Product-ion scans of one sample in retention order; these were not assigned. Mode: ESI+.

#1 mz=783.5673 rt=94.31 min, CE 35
281.307 26
308.947 33
379.996 30
403.244 55
419.922 24
441.394 31
445.142 25
491.181 35
513.237 30
521.495 60
540.218 28
551.645 36
569.161 35
587.320 44
617.460 47
627.445 26
680.042 35
694.447 27
697.384 42
721.766 26
742.273 47
765.276 100

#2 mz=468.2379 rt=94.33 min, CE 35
192.822 9
203.127 13
231.024 13
254.947 14
283.063 10
324.127 11
335.197 11
341.706 12
351.111 11
354.420 9
376.404 16
382.129 16
405.052 16
407.234 9
408.694 17
411.349 10
422.255 10
423.983 17
450.323 100
451.164 65
452.308 11
453.288 9

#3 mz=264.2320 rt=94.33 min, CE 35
95.044 1
121.129 3
148.999 2
205.058 100
218.036 1
236.076 1
246.187 4
249.090 1

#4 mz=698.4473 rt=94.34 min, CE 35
410.349 7
429.121 5
481.272 4
483.305 4
484.684 8
499.315 4
501.553 38
502.361 100
513.157 4
520.305 6
566.879 4
610.393 5
611.365 4
622.999 5
625.352 4
636.610 4
645.555 12
646.511 66
663.143 10
664.338 20
681.368 20
682.064 4

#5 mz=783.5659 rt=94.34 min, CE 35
287.160 24
323.215 24
343.349 25
407.159 26
446.746 22
452.421 28
519.565 22
521.494 23
523.370 28
537.146 27
593.386 100
608.413 44
620.861 25
635.429 28
649.389 26
688.608 22
703.213 33
706.214 26
720.775 25
728.362 42
747.402 83
765.434 44

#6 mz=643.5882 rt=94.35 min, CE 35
194.197 25
357.810 29
381.331 30
385.439 18
387.361 19
453.682 24
455.502 39
467.201 34
483.323 23
515.310 25
539.319 20
551.126 18
555.290 28
557.231 23
567.956 24
569.441 37
583.234 92
585.223 18
598.291 24
611.230 27
615.011 18
625.685 100

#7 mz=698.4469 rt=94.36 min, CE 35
311.253 4
383.469 3
397.237 2
429.203 2
437.249 2
447.718 3
484.507 5
501.454 40
502.480 100
507.262 3
551.154 5
610.034 3
621.667 3
624.840 3
628.428 3
645.769 12
646.465 49
663.314 5
664.326 23
680.907 5
681.656 9
685.252 3

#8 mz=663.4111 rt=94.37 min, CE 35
198.910 19
287.257 16
309.182 23
311.348 11
377.081 24
391.232 10
413.422 30
415.153 21
417.199 12
449.166 21
457.534 15
471.096 12
492.992 13
501.409 81
533.465 13
551.300 16
599.219 14
603.395 46
607.425 65
617.384 13
627.341 42
645.513 100

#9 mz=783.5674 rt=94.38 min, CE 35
297.140 53
400.042 65
403.132 52
435.409 57
437.234 45
503.990 43
507.378 90
521.141 82
555.385 43
581.171 47
609.626 43
613.329 44
621.548 67
640.179 61
649.197 43
699.314 54
719.232 55
742.238 96
749.703 54
751.058 51
755.080 74
764.628 100

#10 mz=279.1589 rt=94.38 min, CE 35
98.027 2
105.025 6
109.038 2
121.118 2
126.041 4
148.939 53
149.979 69
165.192 2
172.078 2
194.133 4
197.983 3
203.190 6
205.876 100
221.221 5
223.853 10
233.893 3
238.135 4
245.178 4
249.134 5
261.055 7
262.026 22
265.204 13

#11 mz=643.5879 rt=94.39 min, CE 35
297.119 12
336.889 14
353.070 10
390.346 10
421.272 12
496.311 36
497.271 12
537.085 17
541.782 14
555.428 34
569.563 11
572.657 10
576.201 24
581.663 17
583.173 100
584.399 11
590.221 16
607.247 40
615.747 15
625.295 84
626.068 18
627.486 17

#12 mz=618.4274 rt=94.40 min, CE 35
207.095 12
221.100 23
225.178 17
233.239 15
237.152 11
247.215 14
255.090 12
273.219 12
275.053 10
283.250 10
299.189 18
337.290 13
383.176 19
399.334 12
401.171 13
414.384 29
490.269 20
549.493 11
564.307 10
567.379 15
582.264 86
600.486 100

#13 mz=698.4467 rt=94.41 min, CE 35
307.225 5
417.466 3
440.370 3
465.889 4
471.375 4
483.521 3
484.392 3
501.507 21
502.409 100
505.540 2
520.595 3
587.312 3
600.452 2
601.663 3
628.231 5
645.888 28
646.493 57
663.445 5
664.315 15
668.953 4
680.432 7
681.536 10

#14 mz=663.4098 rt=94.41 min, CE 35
233.293 6
298.991 10
333.242 8
335.295 5
357.424 6
367.381 10
413.242 6
415.231 7
433.314 9
471.284 14
487.226 5
501.406 42
503.506 6
517.355 5
519.472 16
603.602 7
607.217 32
609.547 14
615.577 6
617.125 6
627.387 21
645.339 100

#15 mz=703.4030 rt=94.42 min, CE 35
453.373 23
491.320 100
492.338 3
685.496 2

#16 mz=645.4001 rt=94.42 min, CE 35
227.262 11
269.196 26
299.186 11
307.339 34
317.241 11
323.200 12
339.254 11
341.353 39
343.071 16
359.231 25
395.155 27
397.289 17
415.266 34
433.320 46
501.226 15
555.303 14
559.578 11
569.278 14
571.436 11
585.411 16
609.469 66
627.398 100

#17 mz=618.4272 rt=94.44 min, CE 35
209.130 11
211.188 13
221.172 23
225.108 17
233.092 16
255.282 21
259.298 11
261.284 10
273.117 13
285.271 13
333.177 14
347.004 12
365.313 18
371.305 11
383.179 12
414.341 30
457.309 12
490.178 25
567.528 12
582.310 100
599.427 14
600.341 94

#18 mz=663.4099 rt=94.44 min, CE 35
267.290 10
359.221 10
361.358 6
415.465 8
427.132 7
433.303 10
451.279 9
471.311 7
475.520 8
487.434 8
501.421 37
503.321 16
508.152 10
519.300 16
543.671 11
550.888 15
571.277 7
605.214 11
607.373 23
609.325 14
627.377 27
645.407 100

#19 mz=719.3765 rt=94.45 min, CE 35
243.309 16
244.989 29
387.210 15
408.285 17
423.152 15
469.189 44
475.511 39
491.268 17
493.475 18
499.235 16
507.310 47
542.930 17
544.476 15
557.509 14
575.431 13
584.497 20
618.824 14
647.959 21
661.305 34
700.004 34
701.425 100
702.413 22

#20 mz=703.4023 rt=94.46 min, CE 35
453.329 29
491.315 100
492.390 2

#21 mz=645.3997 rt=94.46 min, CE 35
211.053 7
213.272 5
219.082 7
269.277 14
313.155 6
323.135 6
339.105 9
341.418 17
343.313 7
359.181 16
395.279 8
397.258 6
413.471 7
415.442 23
433.391 25
501.336 6
553.209 8
571.421 13
585.519 6
591.547 10
609.390 29
627.235 100

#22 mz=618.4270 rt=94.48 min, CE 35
221.129 21
222.977 11
225.264 14
233.078 19
247.252 9
255.227 28
261.183 9
270.174 10
273.159 12
274.999 10
285.292 16
289.254 11
299.227 10
335.343 10
383.285 9
414.298 21
432.313 24
490.435 18
502.341 9
567.472 21
582.387 61
600.297 100

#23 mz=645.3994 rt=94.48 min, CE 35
269.283 36
275.205 11
285.274 19
289.183 14
305.276 11
307.222 11
317.366 10
323.300 30
339.165 17
341.290 34
343.171 11
373.367 10
395.197 24
397.210 9
399.430 9
415.302 35
433.294 52
501.344 18
571.450 17
585.325 14
609.431 69
627.379 100

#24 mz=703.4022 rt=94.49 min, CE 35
453.241 27
491.315 100
492.434 1
684.863 1

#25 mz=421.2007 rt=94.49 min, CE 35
163.036 14
174.994 5
177.127 20
187.062 15
189.128 5
201.123 12
215.130 4
217.009 7
219.162 13
229.108 11
233.086 16
245.112 69
247.159 27
260.997 15
297.181 7
299.062 27
317.193 5
319.213 9
337.149 26
375.274 6
393.251 12
403.274 100

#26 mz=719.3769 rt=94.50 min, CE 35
269.327 23
307.111 18
354.325 15
355.290 20
440.654 20
469.266 25
475.517 89
485.586 20
505.399 16
507.183 91
584.711 25
593.613 16
602.842 22
611.366 17
655.352 15
659.362 18
673.255 16
677.771 21
683.378 41
685.836 16
700.719 17
701.443 100

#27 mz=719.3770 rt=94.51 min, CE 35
245.183 22
261.168 15
317.329 17
439.833 10
469.039 15
475.534 28
485.239 36
487.361 19
491.310 17
507.168 100
521.509 11
547.453 14
631.560 21
642.456 20
645.604 11
658.316 19
661.338 22
663.168 14
665.480 16
683.094 18
700.324 22
701.504 21

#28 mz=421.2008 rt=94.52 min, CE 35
162.955 17
177.061 19
187.136 12
189.166 6
201.070 20
217.163 6
219.059 14
229.085 10
233.123 19
245.102 73
247.157 30
261.115 14
297.082 6
299.173 30
317.321 8
319.166 17
335.216 6
337.265 30
375.208 6
385.232 9
393.252 16
403.190 100

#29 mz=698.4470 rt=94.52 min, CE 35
240.164 7
329.303 6
483.478 8
485.245 16
501.141 23
502.428 56
503.569 85
512.986 12
521.423 8
530.384 12
563.495 6
592.338 8
629.471 8
645.144 8
646.492 20
647.413 100
650.867 9
654.021 9
665.172 34
665.847 6
681.766 15
683.349 25

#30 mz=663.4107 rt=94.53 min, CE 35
267.121 13
303.137 9
341.381 10
360.351 8
416.261 7
446.799 7
492.169 8
500.311 7
501.285 11
502.334 34
503.290 8
506.904 12
520.560 9
568.553 7
582.225 8
604.517 6
608.305 25
610.187 19
627.939 15
628.687 16
646.346 100
647.392 10

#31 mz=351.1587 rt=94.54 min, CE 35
147.133 3
148.986 1
176.995 47
178.004 2
187.090 4
191.056 100
193.074 26
201.012 2
209.268 2
229.108 41
254.982 1
257.150 1
291.300 2
293.075 1
323.323 12
333.168 16

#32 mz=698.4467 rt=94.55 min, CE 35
231.116 7
419.363 7
422.125 7
436.468 7
484.445 7
485.671 9
501.463 30
502.382 59
503.379 100
511.607 7
518.906 8
523.277 7
556.905 8
578.174 7
614.388 7
629.441 7
645.530 10
647.399 98
656.481 10
665.052 64
682.625 43
683.578 11

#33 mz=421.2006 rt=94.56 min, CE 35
162.996 11
175.070 4
177.019 14
187.021 8
189.207 4
201.016 11
217.178 10
219.088 9
229.101 11
233.077 14
245.116 57
247.121 21
261.017 12
297.071 5
299.129 24
317.173 6
319.306 11
337.230 26
375.177 6
385.215 7
393.219 9
403.213 100

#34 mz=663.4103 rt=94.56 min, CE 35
340.348 9
360.301 6
385.939 8
393.198 7
421.325 7
466.819 7
471.274 10
501.251 10
502.457 44
520.686 7
552.245 11
588.269 6
600.421 7
604.463 9
606.613 7
608.189 12
610.435 12
611.342 6
628.324 48
645.229 14
646.590 100
647.896 6

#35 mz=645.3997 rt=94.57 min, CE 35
239.213 8
268.765 6
297.232 9
316.952 5
324.175 11
342.215 15
387.780 7
395.216 7
414.807 6
416.292 21
433.057 11
434.240 17
454.377 8
542.302 6
568.547 6
572.313 9
574.388 5
600.069 8
610.328 41
617.031 6
628.375 100
629.381 10

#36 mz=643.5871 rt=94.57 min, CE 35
193.026 13
249.221 17
393.281 12
402.859 23
409.346 13
424.427 13
427.344 24
473.276 13
496.547 18
516.547 23
523.958 12
526.027 24
555.202 48
583.330 87
584.419 23
585.152 13
607.165 24
608.295 49
610.694 16
611.412 15
616.367 35
625.345 100

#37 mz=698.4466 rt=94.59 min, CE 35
226.956 5
269.315 6
285.688 6
323.357 6
339.308 6
373.064 8
451.357 6
485.544 14
487.395 6
497.817 7
502.460 62
503.543 100
530.183 5
549.419 6
629.260 6
646.478 17
647.362 96
665.086 27
665.861 26
681.118 9
682.351 21
683.419 11

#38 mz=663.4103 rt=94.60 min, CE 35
255.051 5
268.178 6
279.110 5
307.213 12
321.318 6
333.097 4
403.961 6
416.255 5
434.414 5
449.399 5
484.416 5
502.231 45
503.111 7
518.533 6
519.565 6
520.272 13
530.198 7
572.437 5
608.417 12
610.466 10
628.431 42
646.336 100

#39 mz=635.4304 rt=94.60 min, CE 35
299.314 14
305.217 14
313.019 14
365.170 17
376.234 14
382.378 14
417.119 44
429.331 16
461.396 24
491.200 14
495.441 19
505.402 21
535.323 15
537.613 14
547.498 24
555.483 17
593.283 15
599.225 42
603.354 17
605.286 22
617.344 100
618.394 45

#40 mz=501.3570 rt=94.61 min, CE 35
159.070 11
171.150 6
173.206 8
175.144 5
195.147 30
199.087 7
213.195 11
215.265 7
289.218 14
297.173 6
299.141 6
353.418 7
381.289 6
389.296 7
391.306 27
403.455 6
409.335 83
427.412 34
445.526 13
447.390 6
465.570 10
483.432 100

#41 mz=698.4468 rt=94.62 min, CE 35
269.159 1
307.313 3
409.357 3
413.224 1
427.429 1
483.347 7
501.349 100
519.409 2
609.339 1
627.329 3
645.374 41
662.735 4
663.383 9

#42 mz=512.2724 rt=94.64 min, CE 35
192.152 4
237.232 5
269.224 3
327.261 100
339.038 5
345.259 7
361.216 3
380.864 14
408.405 3
435.436 3
441.373 9
449.355 5
453.167 4
463.554 6
464.280 4
466.351 4
469.238 5
481.391 8
482.429 3
493.157 4
494.523 39
495.178 20

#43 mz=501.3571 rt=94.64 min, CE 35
145.106 7
159.109 12
187.150 7
195.106 46
215.159 16
223.225 7
225.077 11
251.092 9
253.175 10
269.098 13
289.174 6
311.245 7
363.405 8
389.353 11
391.422 34
393.440 7
401.435 7
409.470 90
427.407 32
445.355 15
465.399 10
483.434 100

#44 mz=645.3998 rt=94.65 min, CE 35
267.259 7
269.184 14
270.293 7
341.291 8
342.288 9
348.339 9
359.268 12
360.298 11
378.322 9
395.096 8
396.317 14
415.389 7
416.428 17
433.427 17
434.376 31
502.432 14
536.393 8
554.460 7
572.458 10
592.513 10
610.476 49
628.481 100

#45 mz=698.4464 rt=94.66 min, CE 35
269.266 1
307.321 3
409.373 3
413.316 1
483.401 6
501.387 100
519.402 3
609.404 2
627.485 4
645.293 46
662.367 2
663.332 12

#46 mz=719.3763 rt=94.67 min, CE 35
244.983 10
298.966 8
299.907 5
321.359 6
369.936 9
371.247 11
461.375 13
469.296 42
475.313 14
488.142 8
490.899 11
492.432 7
507.237 100
508.277 13
568.231 6
643.973 7
645.526 13
658.949 12
659.704 7
661.420 7
701.449 13
703.087 17

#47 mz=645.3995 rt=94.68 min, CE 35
269.338 21
270.147 11
312.266 8
324.291 11
339.164 11
340.256 8
341.337 13
342.391 25
359.365 9
360.270 20
395.263 24
415.269 8
416.305 11
433.279 12
434.286 30
502.367 10
572.361 13
592.449 15
598.456 9
610.312 59
627.742 11
628.415 100

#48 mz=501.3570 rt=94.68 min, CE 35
149.013 10
159.071 13
171.031 7
183.147 10
195.075 39
215.249 9
233.156 11
267.258 6
269.265 9
277.206 9
283.198 6
295.145 7
311.174 8
329.333 7
391.455 34
403.464 12
409.380 100
427.450 27
445.358 24
447.369 6
465.334 9
483.452 96

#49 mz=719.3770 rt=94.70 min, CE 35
245.051 7
308.349 4
374.908 4
404.466 6
445.850 4
454.371 10
463.248 3
469.161 42
470.457 3
475.884 5
479.209 6
491.529 8
493.543 5
507.240 100
508.101 8
577.417 6
659.465 9
661.711 12
667.790 3
689.301 3
701.635 13
702.640 13

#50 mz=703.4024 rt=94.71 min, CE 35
307.328 1
453.256 27
454.322 6
491.308 100
492.321 24
501.390 1
686.386 4

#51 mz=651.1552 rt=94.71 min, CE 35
271.113 100
381.220 1
402.994 2
433.126 4
475.128 4
519.151 59
565.183 2
607.212 1
632.643 2
633.410 3

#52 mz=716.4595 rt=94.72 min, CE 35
214.851 40
331.259 42
367.216 50
403.232 21
430.269 17
454.511 52
466.844 18
489.449 23
557.289 44
577.040 22
595.259 44
600.489 32
616.545 22
618.571 25
636.245 26
637.939 18
640.396 18
658.709 19
672.056 54
697.376 19
698.118 76
699.232 100

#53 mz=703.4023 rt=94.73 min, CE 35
453.294 25
454.298 5
491.309 100
492.323 23
501.335 1
541.516 1
686.371 3

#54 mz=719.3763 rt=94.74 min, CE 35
237.110 4
276.820 4
332.936 4
453.166 5
469.070 23
470.378 10
475.272 9
485.766 5
491.282 6
507.244 100
508.295 28
517.442 6
561.523 6
584.472 4
585.702 5
603.774 7
607.211 5
634.517 5
660.654 7
685.493 5
701.551 6
704.691 5

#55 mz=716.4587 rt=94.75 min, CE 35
317.246 33
321.314 39
358.706 43
396.281 25
418.866 30
449.231 22
463.245 28
491.916 27
501.678 16
510.603 19
519.433 18
523.271 28
558.442 27
627.672 25
649.649 33
656.439 33
663.070 46
667.227 15
673.025 36
698.000 61
698.729 100
699.411 29

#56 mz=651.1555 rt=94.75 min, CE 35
271.101 100
367.086 1
403.080 3
433.123 5
475.154 4
519.106 63
565.223 6
632.257 2
633.275 2

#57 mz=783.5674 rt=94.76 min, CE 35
281.220 23
311.103 38
313.337 18
341.366 17
358.188 28
407.268 23
447.371 17
451.363 43
503.347 33
521.372 33
546.413 28
591.569 30
593.156 41
598.931 31
603.480 32
647.384 30
698.186 23
720.309 35
737.394 38
747.561 52
765.261 100
765.897 19

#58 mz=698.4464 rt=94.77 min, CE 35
255.043 4
307.189 6
395.111 3
422.725 3
429.345 3
483.436 4
494.339 3
501.410 100
502.342 78
518.224 4
520.555 3
526.766 4
582.377 4
592.358 5
625.164 4
628.578 3
645.332 87
646.352 65
653.610 4
655.728 3
663.185 27
664.251 32

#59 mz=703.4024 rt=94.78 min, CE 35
453.253 26
454.362 6
491.277 100
492.336 26
541.406 1
686.460 4

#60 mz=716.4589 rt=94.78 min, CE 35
311.370 13
321.016 18
364.266 20
383.249 30
425.020 14
426.339 19
443.383 22
481.453 17
494.277 12
504.407 12
516.429 16
528.757 12
530.380 17
562.902 22
596.409 11
627.473 13
653.285 15
663.594 32
672.527 15
688.554 14
697.771 81
698.997 100

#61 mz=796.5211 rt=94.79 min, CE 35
274.852 7
305.339 15
307.117 8
335.223 6
417.068 8
507.348 13
553.482 17
557.527 6
581.492 100
599.469 68
600.310 8
616.630 8
630.818 10
643.769 6
708.943 6
722.090 10
725.250 7
732.351 7
749.995 22
752.299 6
760.472 52
778.002 9

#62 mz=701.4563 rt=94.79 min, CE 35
298.810 17
331.302 11
359.146 12
439.196 13
469.233 61
470.482 16
473.262 20
487.272 13
489.341 38
502.551 80
503.302 12
527.691 15
533.714 27
571.358 23
613.368 40
623.612 13
639.024 13
643.509 11
666.479 17
683.124 100
683.734 12
684.348 13

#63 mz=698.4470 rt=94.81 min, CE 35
269.324 4
377.413 2
379.027 2
413.337 7
434.150 2
483.480 4
484.559 2
501.375 100
502.512 79
527.301 4
593.304 4
610.604 4
613.460 3
618.753 3
627.516 7
628.351 8
636.624 2
645.322 91
646.443 80
662.788 8
663.772 30
681.017 27

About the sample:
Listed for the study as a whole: Petroselinum crispum, blank sample
Mass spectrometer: LTQ-FT (Thermo Fisher Scientific)
Sample: cultivar: Paramount; organism: Petroselinum crispum; treatment: greenhouse grown, 34S labeled; tissue: shoot
Project: LC-MS analysis of parsley
